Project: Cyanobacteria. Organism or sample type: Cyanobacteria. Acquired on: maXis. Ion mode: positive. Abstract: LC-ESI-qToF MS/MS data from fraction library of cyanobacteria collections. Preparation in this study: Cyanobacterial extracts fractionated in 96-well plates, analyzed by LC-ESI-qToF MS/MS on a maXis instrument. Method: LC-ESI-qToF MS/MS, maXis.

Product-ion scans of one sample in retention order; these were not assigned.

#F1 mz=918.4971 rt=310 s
INTENSE (over 25%): [249.124 250.123 262.174 267.023 269.098 297.159 299.104 405.204 452.153 572.762 578.312 648.768 678.009 789.992]

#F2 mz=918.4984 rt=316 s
MODERATE (5 to 25%): [231.112 250.128 251.139 260.148 313.199 371.150 394.289 437.145 494.332 677.986 752.182 785.872 789.987]
INTENSE (over 25%): [249.124]

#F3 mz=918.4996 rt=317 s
MODERATE (5 to 25%): [164.793 216.098 223.109 226.952 358.043 391.312 406.155 496.094 599.948 873.044]
INTENSE (over 25%): [192.939 249.123 250.130 677.984]

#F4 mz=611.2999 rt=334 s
INTENSE (over 25%): [204.178 349.195 365.164 413.325 456.185 464.741 465.224 466.233 537.253 538.260 539.254 540.225 567.295 603.950]

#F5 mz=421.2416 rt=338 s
INTENSE (over 25%): [146.980 165.164 173.134 195.098 213.102 220.943 221.056 222.187 222.914 234.157 249.127 265.056 331.228 418.251]

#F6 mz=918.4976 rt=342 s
MODERATE (5 to 25%): [128.034 155.069 183.118 189.051 200.037 391.006 448.286 510.132 550.217 638.354 737.031 853.009]
INTENSE (over 25%): [221.129 249.124]

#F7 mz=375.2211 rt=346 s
MODERATE (5 to 25%): [236.098 276.176 291.161 295.147 373.220]
INTENSE (over 25%): [187.077 201.089 235.133 269.962 270.063 329.171 330.172 331.188 373.151]

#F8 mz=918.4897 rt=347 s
MODERATE (5 to 25%): [56.982 265.133 297.176 299.069 346.189 560.298 627.243 802.584 862.157 874.222 902.451 916.516]
INTENSE (over 25%): [249.123 789.990]

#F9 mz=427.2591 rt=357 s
MODERATE (5 to 25%): [154.924 169.099 216.057 225.124 235.132 248.135 288.160 290.169 300.183 311.295 371.156 383.209 397.224]
INTENSE (over 25%): [427.257]

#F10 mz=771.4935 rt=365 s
FAINT (up to 5%): [173.094 429.273 439.162 509.207 513.229 518.807 632.254 637.236 675.155 709.301 759.341 767.530]
MODERATE (5 to 25%): [420.288]
INTENSE (over 25%): [771.485]

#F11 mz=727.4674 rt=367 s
FAINT (up to 5%): [158.030 371.158 400.279 410.825 431.201 447.171 479.816 550.181 567.215 632.263 641.341 646.846]
MODERATE (5 to 25%): [701.801]
INTENSE (over 25%): [727.459]

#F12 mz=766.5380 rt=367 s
INTENSE (over 25%): [235.083 264.137 301.179 336.128 371.161 372.060 385.173 412.844 551.315 565.761 607.764 643.687 764.317 766.533]

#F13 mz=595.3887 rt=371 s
FAINT (up to 5%): [103.869 127.037 131.902 180.100 207.119 230.115 259.083 301.144 315.220 430.200 430.307 509.273 548.849]
INTENSE (over 25%): [595.380]

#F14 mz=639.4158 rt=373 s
FAINT (up to 5%): [146.023 155.065 201.090 287.145 301.127 361.233 363.262 370.197 432.142 454.856 553.296 621.977 625.565]
INTENSE (over 25%): [639.407]

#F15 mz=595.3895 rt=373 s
INTENSE (over 25%): [55.018 133.096 206.064 259.116 278.929 328.773 338.242 374.143 456.160 509.267 519.168 533.791 553.241 573.172]

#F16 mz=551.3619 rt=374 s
FAINT (up to 5%): [139.028 183.092 202.085 214.125 215.085 243.137 382.253 411.188 466.249 469.895 521.251]
MODERATE (5 to 25%): [171.067 465.241]
INTENSE (over 25%): [551.355]

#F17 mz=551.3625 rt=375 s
FAINT (up to 5%): [127.035 199.094 215.092 450.242 464.904 469.118 497.243 499.695 526.981 544.161 549.223 549.291]
MODERATE (5 to 25%): [465.247]
INTENSE (over 25%): [551.356]

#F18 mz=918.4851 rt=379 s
MODERATE (5 to 25%): [85.995 158.964 167.132 226.956 295.159 423.806 549.222 600.129 614.851 638.333 643.386 789.997 855.090]
INTENSE (over 25%): [249.123]

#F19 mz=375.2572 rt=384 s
INTENSE (over 25%): [132.046 193.086 220.939 249.107 261.161 279.158 294.016 319.102 319.180 329.179 348.995 351.132 359.213 373.290]

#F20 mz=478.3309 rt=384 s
INTENSE (over 25%): [144.074 174.036 184.075 221.192 251.049 277.211 360.908 382.064 417.194 425.181 433.141 434.264 467.273 476.223]

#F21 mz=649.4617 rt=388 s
INTENSE (over 25%): [105.066 220.943 250.175 279.073 291.116 293.211 299.170 406.172 479.210 554.670 581.270 581.762 625.799 638.290]

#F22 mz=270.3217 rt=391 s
INTENSE (over 25%): [90.947 110.118 135.127 136.970 159.118 160.137 174.995 211.953 224.906 225.220 227.077 233.183 236.097 241.107]

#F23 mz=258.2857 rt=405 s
INTENSE (over 25%): [97.062 157.081 159.990 160.101 170.015 179.105 198.043 206.109 225.236 227.118 230.954 240.124 252.126 256.269]

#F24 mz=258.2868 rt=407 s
INTENSE (over 25%): [117.017 118.923 158.100 160.121 165.164 169.984 176.122 179.185 214.929 219.109 233.149 242.173 251.138 256.298]

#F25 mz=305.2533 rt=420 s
INTENSE (over 25%): [91.052 117.070 121.101 135.117 136.122 145.101 149.134 159.117 161.134 163.149 165.129 173.130 185.132 259.204]

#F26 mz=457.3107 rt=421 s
INTENSE (over 25%): [190.090 213.051 214.913 240.148 283.103 327.143 342.904 345.238 371.164 388.858 396.277 397.165 454.782 455.320]

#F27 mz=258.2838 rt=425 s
INTENSE (over 25%): [95.087 177.132 180.981 188.981 198.009 198.121 201.098 214.010 215.033 219.105 233.147 240.133 251.137 256.261]

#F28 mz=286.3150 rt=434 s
MODERATE (5 to 25%): [284.296]
INTENSE (over 25%): [199.069 218.847 220.940 226.115 245.230 267.269 284.328]

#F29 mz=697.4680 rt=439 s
MODERATE (5 to 25%): [161.067 220.935 226.951 234.158 246.163 273.151 276.164 316.201 343.225 362.238 363.233 666.415]
INTENSE (over 25%): [275.161 361.234]

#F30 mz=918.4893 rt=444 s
INTENSE (over 25%): [145.097 165.061 213.966 243.167 249.124 250.130 362.233 454.901 509.294 637.475 644.381 860.744 884.537 898.671]

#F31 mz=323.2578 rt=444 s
MODERATE (5 to 25%): [139.017 145.100 150.101 174.811 183.115 185.132 219.176 243.735 247.255 275.202 311.752 321.205 321.238]
INTENSE (over 25%): [323.255]

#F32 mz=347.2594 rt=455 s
MODERATE (5 to 25%): [151.839 179.040 220.940 235.126 249.220 267.163 278.910 281.228 300.090 303.190 345.161 345.241]
INTENSE (over 25%): [347.256]

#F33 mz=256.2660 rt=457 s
FAINT (up to 5%): [218.195]
MODERATE (5 to 25%): [138.124 178.989 182.096 195.919 200.930 217.082 223.018 224.202 225.862 236.119 240.267 254.192]
INTENSE (over 25%): [256.264]

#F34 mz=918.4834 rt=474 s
MODERATE (5 to 25%): [121.066 242.923 301.170 303.231 313.186 551.317 638.333 676.288 762.762]
INTENSE (over 25%): [249.122 827.984 829.330 849.779 918.477]

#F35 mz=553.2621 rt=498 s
MODERATE (5 to 25%): [179.908 200.946 246.890 286.314 305.851 349.191 369.164 419.187 496.862 536.516 548.249 551.356 551.389]
INTENSE (over 25%): [553.256]

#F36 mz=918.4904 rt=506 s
INTENSE (over 25%): [183.779 195.011 226.951 249.124 249.175 250.122 281.119 430.923 453.961 587.248 662.289 678.045 789.981 821.779]

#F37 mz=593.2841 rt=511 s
MODERATE (5 to 25%): [213.135 315.279 352.880 389.931 530.521 563.248]
INTENSE (over 25%): [431.186 460.217 461.224 487.261 505.237 533.255 534.257 564.253]

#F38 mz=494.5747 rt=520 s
MODERATE (5 to 25%): [226.950 259.038 279.210 288.165 288.920 291.916 294.939 355.873 357.146 358.170 370.130 373.210 380.348]
INTENSE (over 25%): [494.568]

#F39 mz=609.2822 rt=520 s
MODERATE (5 to 25%): [200.957 292.869 479.226 566.260 591.255]
INTENSE (over 25%): [460.187 463.209 505.220 550.258 551.256 565.278 589.080 606.385 607.383]

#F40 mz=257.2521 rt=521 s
INTENSE (over 25%): [89.063 117.089 131.103 135.115 149.137 153.128 159.141 173.155 181.158 201.185 203.086 229.215 237.222 239.243]

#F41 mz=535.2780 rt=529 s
INTENSE (over 25%): [226.955 258.896 405.200 433.232 434.217 435.252 447.216 448.227 449.252 506.235 508.278 520.240 533.257 533.353]

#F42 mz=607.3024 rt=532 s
INTENSE (over 25%): [378.145 433.269 447.216 459.202 460.221 461.240 506.229 521.215 530.509 533.256 535.267 536.280 550.266 604.415]

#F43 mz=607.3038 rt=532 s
MODERATE (5 to 25%): [460.223 461.232 477.231 506.224 519.240 520.235 551.263 578.259 603.918]
INTENSE (over 25%): [533.254 534.262 535.272 536.265 550.260]

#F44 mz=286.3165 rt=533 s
MODERATE (5 to 25%): [116.109 144.987 187.841 220.744 220.932 241.138 274.748 284.158]
INTENSE (over 25%): [284.294]

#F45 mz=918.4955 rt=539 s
INTENSE (over 25%): [139.074 226.956 227.954 230.113 249.124 332.875 362.934 424.337 431.151 440.894 559.531 790.405 901.555 914.645]

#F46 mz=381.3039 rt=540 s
INTENSE (over 25%): [109.099 110.114 127.110 147.942 214.919 242.888 243.937 249.176 256.255 295.154 311.155 315.218 341.170 379.253]

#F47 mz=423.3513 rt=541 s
INTENSE (over 25%): [150.041 153.002 193.202 216.919 235.136 261.834 288.923 288.952 298.957 302.916 324.341 325.877 399.858 406.365]

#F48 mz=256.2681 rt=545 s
FAINT (up to 5%): [88.120 111.114 139.109 187.984 189.163 207.875 214.141 215.007 237.933 241.263 244.130 247.121 247.725]
INTENSE (over 25%): [256.264]

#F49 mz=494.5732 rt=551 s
FAINT (up to 5%): [158.958 161.149 226.952 243.288 270.318 356.910 382.302 383.116 429.312 477.515]
MODERATE (5 to 25%): [158.973 288.922 362.930]
INTENSE (over 25%): [494.566]

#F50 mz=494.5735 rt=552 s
INTENSE (over 25%): [204.919 220.941 221.130 226.951 242.284 243.288 270.315 288.920 385.232 395.161 462.722 476.524 491.265 492.995]

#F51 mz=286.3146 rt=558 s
FAINT (up to 5%): [218.917 220.926]
MODERATE (5 to 25%): [70.064 135.058 147.116 147.994 189.167 220.002 225.003 229.071 284.294 284.334]
INTENSE (over 25%): [286.310]

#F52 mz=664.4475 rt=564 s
INTENSE (over 25%): [156.092 159.969 226.951 254.145 305.137 430.933 472.198 498.888 653.436 661.541 661.954 662.378 662.439 662.471]

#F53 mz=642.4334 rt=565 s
MODERATE (5 to 25%): [139.076 210.107 226.954 228.951 290.184 331.218 371.163 407.116 439.871 507.146 594.631 599.853 639.929]
INTENSE (over 25%): [642.424]

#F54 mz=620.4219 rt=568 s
INTENSE (over 25%): [111.041 219.120 226.952 263.122 357.160 419.249 499.114 570.774 603.454 609.408 617.433 617.609 617.933 618.435]

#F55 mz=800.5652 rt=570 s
INTENSE (over 25%): [158.963 192.804 226.954 301.180 354.870 362.929 449.011 507.336 524.851 532.891 618.717 624.515 625.512 626.523]

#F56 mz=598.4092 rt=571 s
INTENSE (over 25%): [124.077 144.076 210.112 226.951 231.137 264.188 431.910 562.852 569.290 577.519 587.411 595.312 595.909 596.413]

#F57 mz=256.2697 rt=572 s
INTENSE (over 25%): [128.983 133.103 144.152 179.015 186.887 189.009 189.998 190.168 202.005 207.211 219.203 226.222 239.145 240.269]

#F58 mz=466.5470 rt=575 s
INTENSE (over 25%): [158.964 193.045 232.866 233.154 242.281 244.836 330.907 336.190 352.834 398.891 420.945 463.020 463.781 464.781]

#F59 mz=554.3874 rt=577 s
INTENSE (over 25%): [135.056 226.953 243.146 276.163 336.975 339.185 362.926 511.314 531.362 543.382 551.633 551.899 552.401 552.862]

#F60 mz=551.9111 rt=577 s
INTENSE (over 25%): [100.072 117.090 136.085 158.964 166.088 277.159 286.108 421.243 460.040 481.827 522.283 543.361 543.390 543.883]

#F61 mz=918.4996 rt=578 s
MODERATE (5 to 25%): [112.049 121.028 158.967 304.855 367.901 388.853 413.269 442.868 677.980 717.668 787.837]
INTENSE (over 25%): [226.952 249.123 789.994]

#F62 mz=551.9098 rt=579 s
INTENSE (over 25%): [177.113 193.095 361.816 462.087 483.138 510.536 519.807 522.769 525.302 526.223 528.375 529.996 543.376 543.881]

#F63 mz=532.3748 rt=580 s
INTENSE (over 25%): [166.092 221.082 232.128 245.148 326.721 372.103 381.819 422.890 522.846 529.327 529.377 529.886 530.316 530.532]

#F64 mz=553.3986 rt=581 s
INTENSE (over 25%): [158.967 236.909 272.209 285.045 362.914 417.250 469.981 542.417 543.376 549.852 550.626 551.640 551.832 551.888]

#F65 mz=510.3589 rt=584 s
MODERATE (5 to 25%): [133.084 158.967 159.115 216.922 242.005 284.295 306.900 358.267 499.360 507.299 507.883 508.362]
INTENSE (over 25%): [508.547 508.576]

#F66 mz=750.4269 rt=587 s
MODERATE (5 to 25%): [226.961 329.234 361.249 427.178 430.917 542.808 609.413 693.349 707.938 712.378 750.417]
INTENSE (over 25%): [709.376 710.380 711.381]

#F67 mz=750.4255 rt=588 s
MODERATE (5 to 25%): [226.952 362.934 400.822 628.312 693.354 694.282 695.336 711.498 712.384 713.391 748.528]
INTENSE (over 25%): [709.376 710.380 711.380]

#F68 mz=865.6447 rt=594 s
INTENSE (over 25%): [106.948 226.950 249.131 251.129 297.042 320.865 371.168 388.851 403.148 430.913 456.175 499.907 524.816 741.229]

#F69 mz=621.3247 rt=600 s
MODERATE (5 to 25%): [219.105 520.249 565.269]
INTENSE (over 25%): [226.951 362.929 431.185 459.208 533.253 561.283 562.292 563.306 593.269 594.287 619.434]

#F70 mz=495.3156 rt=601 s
MODERATE (5 to 25%): [158.963 177.108 229.941 288.920 294.943 378.822 401.095 444.800 474.122 481.241 491.712 492.264]
INTENSE (over 25%): [226.952 362.930]

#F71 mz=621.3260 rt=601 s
MODERATE (5 to 25%): [235.127 302.144 459.221 470.939 515.244 526.268 533.286 540.352 562.281 563.294 591.357]
INTENSE (over 25%): [352.908 520.240 561.283]

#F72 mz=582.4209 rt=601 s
INTENSE (over 25%): [158.961 214.155 226.952 231.195 242.903 243.936 256.271 296.324 307.141 311.287 351.247 362.922 413.270 442.878]

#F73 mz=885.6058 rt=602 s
MODERATE (5 to 25%): [226.950 301.148 362.919 371.186 410.479 414.272 494.566 495.573 497.302 544.546 721.429]
INTENSE (over 25%): [413.266 495.299 496.303]

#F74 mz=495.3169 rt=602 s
MODERATE (5 to 25%): [144.074 158.965 261.988 264.140 270.314 294.946 361.285 361.338 463.271 480.446 492.552 493.279]
INTENSE (over 25%): [226.952 362.925]

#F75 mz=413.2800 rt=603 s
MODERATE (5 to 25%): [110.132 285.272 302.148]
INTENSE (over 25%): [109.102 133.946 171.007 189.013 301.138 345.235 371.160 395.365 410.472 411.342 411.477]

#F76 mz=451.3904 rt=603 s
MODERATE (5 to 25%): [313.164 381.153 403.041 403.225 411.336]
INTENSE (over 25%): [207.169 341.239 413.262 413.325 414.270]

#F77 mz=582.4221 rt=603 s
INTENSE (over 25%): [184.889 226.951 243.173 268.302 319.225 414.312 486.892 511.614 546.348 547.353 555.164 579.336 580.414 580.448]

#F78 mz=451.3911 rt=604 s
MODERATE (5 to 25%): [129.957 158.967 178.992 226.947 228.242 283.293 314.853 346.237 414.285 449.342]
INTENSE (over 25%): [135.051 244.941 334.822 413.263]

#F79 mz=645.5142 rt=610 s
INTENSE (over 25%): [158.963 226.948 228.958 235.004 306.893 307.158 346.359 388.855 465.217 507.142 548.856 603.929 633.399 642.918]

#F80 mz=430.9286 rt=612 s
MODERATE (5 to 25%): [110.109 148.944 210.817 227.958 228.953 252.880 294.934 311.297 353.013 383.215 394.380 428.231]
INTENSE (over 25%): [158.963 226.954]

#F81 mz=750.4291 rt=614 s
FAINT (up to 5%): [694.352 714.388]
MODERATE (5 to 25%): [712.382 713.385]
INTENSE (over 25%): [709.382 710.384 711.380]

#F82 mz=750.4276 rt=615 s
FAINT (up to 5%): [693.351 713.391]
MODERATE (5 to 25%): [712.386]
INTENSE (over 25%): [709.383 710.388 711.384]

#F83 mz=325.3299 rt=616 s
MODERATE (5 to 25%): [85.938 210.218 218.188 243.891 259.773 265.130 266.285 285.269 285.299 286.303 297.173 323.180]
INTENSE (over 25%): [284.296]

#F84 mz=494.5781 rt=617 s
MODERATE (5 to 25%): [242.284 254.293 270.318 290.922 313.034 358.149 419.969 453.778 460.308 471.784 485.344]
INTENSE (over 25%): [226.954 362.922 492.553]

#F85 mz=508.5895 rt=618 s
INTENSE (over 25%): [93.071 133.087 194.040 226.951 228.957 306.896 325.235 371.155 374.874 392.966 440.157 474.324 485.194 506.566]

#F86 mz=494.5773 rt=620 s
MODERATE (5 to 25%): [158.960 209.120 226.987 339.828 387.001 407.278 414.911 426.214 449.954 490.569 492.556]
INTENSE (over 25%): [226.952 242.288 288.921]

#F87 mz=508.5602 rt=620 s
INTENSE (over 25%): [162.943 226.950 226.981 256.262 260.883 266.278 268.885 268.931 355.033 371.169 388.839 439.147 492.551 506.437]

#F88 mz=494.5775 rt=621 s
MODERATE (5 to 25%): [270.320 294.938 418.250 491.302]
INTENSE (over 25%): [158.965 226.954 242.281 243.945 263.119 270.978 408.786 451.356 455.943 492.567]

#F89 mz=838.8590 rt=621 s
MODERATE (5 to 25%): [158.963 174.837 301.093 363.937 559.397 567.924 702.856 770.630 772.858 776.729]
INTENSE (over 25%): [226.952 362.931 430.915 566.892]

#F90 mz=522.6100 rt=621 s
INTENSE (over 25%): [135.002 142.944 184.888 215.093 254.283 317.897 320.865 321.861 335.875 337.950 357.152 385.176 388.883 520.590]

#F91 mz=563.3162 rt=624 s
MODERATE (5 to 25%): [430.913 448.222 461.251 517.260 532.346 537.314 560.788]
INTENSE (over 25%): [158.961 226.950 362.921 436.256 535.263 535.302 536.288]
